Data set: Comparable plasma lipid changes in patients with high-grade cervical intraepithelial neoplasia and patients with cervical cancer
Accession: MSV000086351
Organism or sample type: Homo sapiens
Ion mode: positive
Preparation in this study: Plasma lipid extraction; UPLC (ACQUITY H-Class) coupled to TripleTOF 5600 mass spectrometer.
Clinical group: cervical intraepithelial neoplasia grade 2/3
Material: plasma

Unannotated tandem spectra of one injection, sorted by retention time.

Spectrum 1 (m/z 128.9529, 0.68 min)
84.962: 0.043
87.054: 0.043
87.061: 0.066
112.111: 0.045
128.951: 1.000
128.956: 0.689

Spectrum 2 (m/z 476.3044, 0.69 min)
133.081: 0.054
295.111: 0.054
302.826: 0.054
431.995: 0.108
459.268: 0.222
459.283: 0.222
459.295: 0.222
476.297: 1.000
476.306: 0.827

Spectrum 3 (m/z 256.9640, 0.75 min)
196.920: 0.168
240.152: 0.109
256.963: 1.000

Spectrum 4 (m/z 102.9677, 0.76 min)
58.077: 0.164
60.044: 1.000
60.049: 0.836
60.055: 0.328
61.048: 0.508
61.053: 0.508
61.086: 0.328
102.969: 0.328

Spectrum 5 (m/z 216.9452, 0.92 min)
98.984: 0.103
111.119: 0.103
158.006: 0.423
158.011: 1.000
199.119: 0.103
199.170: 0.103
216.944: 0.263
216.948: 0.263

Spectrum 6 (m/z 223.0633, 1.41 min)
149.019: 0.192
207.023: 0.383
207.031: 1.000
207.037: 0.383
207.043: 0.238
223.060: 0.907
223.067: 0.907

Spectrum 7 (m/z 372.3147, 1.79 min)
60.049: 0.070
313.243: 0.140
355.116: 0.217
372.317: 1.000

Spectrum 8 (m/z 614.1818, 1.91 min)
177.110: 0.392
415.257: 0.392
614.177: 1.000

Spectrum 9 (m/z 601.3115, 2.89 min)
519.313: 0.459
519.326: 0.383
519.336: 0.233
541.297: 0.233
601.307: 0.843
601.314: 1.000

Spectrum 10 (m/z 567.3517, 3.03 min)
567.198: 0.098
567.238: 0.098
567.326: 0.250
567.349: 1.000
567.363: 0.701
567.379: 0.201
567.433: 0.098
567.440: 0.152
567.450: 0.201
567.598: 0.049
567.827: 0.049

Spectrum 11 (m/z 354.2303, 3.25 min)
88.111: 0.089
175.128: 0.089
295.179: 0.227
295.191: 0.316
295.196: 0.271
295.201: 0.138
295.208: 0.138
354.227: 1.000
354.235: 0.773

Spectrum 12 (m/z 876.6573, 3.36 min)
89.062: 0.028
814.845: 0.028
815.103: 0.028
815.176: 0.028
824.509: 0.028
832.700: 0.028
833.071: 0.028
876.649: 0.763
876.662: 1.000

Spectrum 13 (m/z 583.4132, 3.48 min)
479.236: 0.079
565.404: 0.202
565.455: 0.040
581.114: 0.040
581.393: 0.040
581.584: 0.040
583.408: 1.000
583.415: 0.953

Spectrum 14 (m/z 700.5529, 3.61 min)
89.060: 0.048
209.021: 0.048
576.712: 0.048
576.871: 0.048
597.308: 0.048
683.533: 0.097
700.552: 1.000

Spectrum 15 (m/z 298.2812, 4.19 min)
224.244: 0.085
248.241: 0.174
256.956: 0.174
261.940: 0.043
263.165: 0.043
263.206: 0.043
263.224: 0.043
263.974: 0.043
265.241: 0.085
266.249: 0.174
266.254: 0.085
266.286: 0.043
281.178: 0.043
281.197: 0.043
281.261: 0.043
298.282: 1.000

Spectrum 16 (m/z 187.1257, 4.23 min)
55.059: 0.049
88.018: 0.098
145.097: 0.152
187.125: 1.000
187.129: 0.951

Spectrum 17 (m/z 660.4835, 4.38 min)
270.315: 0.109
651.988: 0.109
660.479: 1.000
660.486: 0.886

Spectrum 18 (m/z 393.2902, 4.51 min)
113.136: 0.138
149.023: 0.316
150.023: 0.227
151.021: 0.089
151.035: 0.138
167.029: 0.089
168.036: 0.182
262.154: 0.089
281.170: 0.138
393.285: 1.000
393.293: 0.818

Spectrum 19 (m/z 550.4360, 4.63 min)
541.896: 0.378
541.903: 0.378
542.413: 0.244
550.441: 1.000

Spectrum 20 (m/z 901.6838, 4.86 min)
546.864: 0.051
641.546: 0.051
719.823: 0.051
748.716: 0.051
781.835: 0.051
797.933: 0.051
799.458: 0.051
813.889: 0.051
817.577: 0.051
817.634: 0.102
839.211: 0.051
839.927: 0.051
841.840: 0.051
841.992: 0.051
857.821: 0.051
901.673: 0.949
901.682: 1.000
901.690: 0.638

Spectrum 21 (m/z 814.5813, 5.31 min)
796.536: 0.643
796.548: 0.464
814.586: 1.000

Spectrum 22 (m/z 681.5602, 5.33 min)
672.967: 0.179
673.483: 0.179
681.552: 1.000
681.563: 1.000

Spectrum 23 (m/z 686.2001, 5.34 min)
223.078: 0.109
391.274: 0.217
686.197: 1.000
686.205: 0.891

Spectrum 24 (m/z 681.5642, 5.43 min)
681.470: 0.277
681.477: 0.446
681.485: 0.554
681.492: 0.723
681.500: 0.500
681.514: 0.332
681.522: 0.277
681.529: 0.277
681.540: 0.554
681.548: 1.000
681.559: 0.554
681.570: 0.886
681.581: 0.609
681.588: 0.332
681.972: 0.223
681.987: 0.277
681.998: 0.332
682.005: 0.386

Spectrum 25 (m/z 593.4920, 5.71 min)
584.929: 0.121
593.485: 0.370
593.492: 1.000

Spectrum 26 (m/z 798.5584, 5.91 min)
780.515: 0.135
780.539: 0.168
780.551: 0.337
780.559: 0.337
780.590: 0.102
798.555: 1.000
798.563: 0.621

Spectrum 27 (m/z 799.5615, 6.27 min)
184.072: 0.109
647.493: 0.109
781.542: 0.168
781.566: 0.332
799.554: 0.609
799.570: 1.000

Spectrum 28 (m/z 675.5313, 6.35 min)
165.090: 0.054
184.066: 0.054
404.221: 0.054
490.440: 0.054
509.916: 0.054
518.348: 0.054
535.295: 0.054
551.818: 0.054
555.841: 0.054
569.781: 0.054
569.818: 0.054
570.007: 0.054
571.841: 0.054
592.454: 0.054
612.550: 0.054
675.535: 1.000

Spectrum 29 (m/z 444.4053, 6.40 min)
59.061: 0.132
59.070: 0.085
185.113: 0.217
185.117: 0.302
203.122: 0.085
297.237: 0.085
297.244: 0.132
315.252: 0.174
427.371: 0.651
427.383: 1.000
427.388: 0.477
444.402: 0.392
444.408: 0.434

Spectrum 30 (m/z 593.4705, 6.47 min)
584.925: 0.113
593.468: 1.000
593.478: 0.938

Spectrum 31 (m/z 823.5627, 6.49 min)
59.062: 0.054
699.895: 0.054
719.914: 0.054
721.275: 0.054
759.774: 0.054
761.738: 0.054
762.866: 0.054
763.299: 0.054
805.529: 0.108
805.549: 0.168
823.554: 1.000
823.566: 0.838

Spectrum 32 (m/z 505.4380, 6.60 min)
59.061: 0.333
165.092: 0.252
447.367: 0.415
447.379: 0.667
447.385: 0.577
447.394: 0.667
505.431: 1.000
505.437: 0.910

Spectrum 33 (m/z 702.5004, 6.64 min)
178.123: 0.051
184.074: 0.051
598.948: 0.103
615.019: 0.051
617.861: 0.051
618.040: 0.051
620.783: 0.051
620.835: 0.051
640.703: 0.051
640.964: 0.103
642.908: 0.051
702.497: 1.000

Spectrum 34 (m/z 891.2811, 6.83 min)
59.063: 0.044
891.271: 1.000
891.283: 0.592
891.292: 0.732

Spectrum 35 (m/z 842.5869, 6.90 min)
166.063: 0.049
184.071: 0.049
765.485: 0.049
770.697: 0.049
780.830: 0.049
780.873: 0.049
780.929: 0.049
781.327: 0.049
781.394: 0.049
782.706: 0.049
782.833: 0.049
824.562: 0.098
824.591: 0.152
842.584: 1.000
842.592: 0.451

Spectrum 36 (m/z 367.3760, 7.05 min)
88.111: 0.277
88.113: 0.105
89.115: 0.068
367.378: 1.000

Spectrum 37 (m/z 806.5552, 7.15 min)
184.074: 0.054
700.902: 0.054
702.841: 0.054
705.510: 0.054
719.073: 0.054
806.546: 0.839
806.554: 1.000

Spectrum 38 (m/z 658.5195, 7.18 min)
497.361: 0.203
497.376: 0.399
497.389: 0.667
641.482: 0.333
641.511: 0.203
658.520: 1.000

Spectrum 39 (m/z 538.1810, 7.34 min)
132.989: 0.051
282.044: 0.103
283.041: 0.103
283.053: 0.159
505.095: 0.210
505.110: 0.159
521.122: 0.159
521.148: 0.261
538.173: 1.000

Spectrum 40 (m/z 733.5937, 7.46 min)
675.513: 0.160
675.524: 0.423
675.542: 1.000
675.553: 0.840
675.564: 0.526
733.588: 0.314

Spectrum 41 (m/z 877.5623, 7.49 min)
599.511: 0.163
600.490: 0.202
600.500: 0.567
600.507: 0.567
600.514: 0.365
860.513: 0.444
860.521: 0.528
860.542: 0.365
860.562: 0.202
877.552: 0.920
877.573: 1.000

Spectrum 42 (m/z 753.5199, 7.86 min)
434.327: 0.046
753.510: 1.000
753.521: 0.806
753.529: 0.569

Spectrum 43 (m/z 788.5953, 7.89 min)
730.522: 0.282
730.530: 0.282
730.545: 0.282
730.561: 0.210
788.586: 1.000
788.598: 0.870
788.606: 0.649

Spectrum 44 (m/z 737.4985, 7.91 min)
59.064: 0.030
737.497: 1.000
737.509: 0.723

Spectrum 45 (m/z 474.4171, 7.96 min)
59.065: 0.063
416.346: 0.063
416.352: 0.191
416.361: 0.288
416.372: 0.257
474.418: 1.000
474.424: 0.417

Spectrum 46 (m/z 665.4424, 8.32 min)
59.062: 0.102
665.440: 1.000
665.447: 0.836

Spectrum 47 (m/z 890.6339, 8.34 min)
832.573: 0.892
832.586: 1.000
832.598: 0.551
890.622: 0.692
890.635: 0.843

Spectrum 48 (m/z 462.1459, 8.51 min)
341.002: 0.068
341.015: 0.172
341.023: 0.105
429.070: 0.139
429.079: 0.172
429.087: 0.240
429.093: 0.172
445.100: 0.206
445.109: 0.449
445.115: 0.760
445.121: 0.517
445.129: 0.483
462.143: 1.000
462.149: 0.723

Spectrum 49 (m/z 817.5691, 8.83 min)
806.557: 1.000
806.565: 0.573
806.573: 0.458
806.585: 0.433
806.597: 0.285
807.556: 0.280
817.564: 0.540
817.573: 0.485

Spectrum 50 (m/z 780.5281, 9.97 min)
753.630: 0.177
754.620: 0.234
772.595: 0.177
775.567: 0.177
776.578: 0.177
780.516: 0.349
780.524: 0.526
780.536: 1.000

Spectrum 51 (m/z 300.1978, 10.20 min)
89.062: 0.138
133.086: 0.138
177.114: 0.089
283.166: 0.636
283.173: 1.000
283.240: 0.089
284.688: 0.044
300.198: 0.680

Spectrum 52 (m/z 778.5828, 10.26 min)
112.123: 0.039
637.533: 0.078
720.569: 0.117
766.569: 0.078
778.574: 0.758
778.586: 1.000
778.594: 0.398

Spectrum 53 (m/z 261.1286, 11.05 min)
58.074: 0.049
69.041: 0.049
71.087: 0.049
113.060: 0.049
114.059: 0.049
137.058: 0.049
174.936: 0.049
177.071: 0.049
200.973: 0.049
201.071: 0.049
201.980: 0.049
215.044: 0.049
218.981: 0.049
261.129: 1.000

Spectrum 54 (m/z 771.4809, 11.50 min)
204.176: 0.323
628.536: 0.645
630.511: 0.323
630.535: 0.645
630.553: 1.000
771.491: 1.000

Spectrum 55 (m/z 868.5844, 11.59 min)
810.572: 0.608
810.592: 1.000

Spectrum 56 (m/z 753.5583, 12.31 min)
59.059: 0.032
135.117: 0.032
361.271: 0.063
612.536: 0.063
753.548: 1.000
753.567: 0.765

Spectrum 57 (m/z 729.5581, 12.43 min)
305.902: 0.040
338.280: 0.040
340.290: 0.081
390.265: 0.040
462.294: 0.040
580.012: 0.040
588.522: 0.040
603.905: 0.040
625.822: 0.040
627.035: 0.040
657.265: 0.040
729.549: 0.708
729.560: 0.878
729.568: 1.000

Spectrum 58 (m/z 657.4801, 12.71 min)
199.127: 0.047
277.045: 0.047
350.856: 0.047
516.144: 0.047
523.492: 0.047
537.141: 0.047
537.947: 0.047
547.651: 0.047
548.064: 0.047
552.393: 0.047
575.435: 0.047
581.391: 0.047
595.815: 0.047
595.878: 0.047
640.498: 0.093
657.483: 1.000

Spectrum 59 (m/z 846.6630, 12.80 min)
788.576: 0.166
788.592: 0.624
788.604: 1.000
788.612: 0.498
788.624: 0.502
788.636: 0.206
788.644: 0.166
846.658: 0.802
846.671: 0.838

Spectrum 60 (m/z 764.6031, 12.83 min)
129.067: 0.043
184.070: 0.087
702.959: 0.043
703.222: 0.043
703.705: 0.043
704.912: 0.043
764.595: 1.000
764.611: 0.952
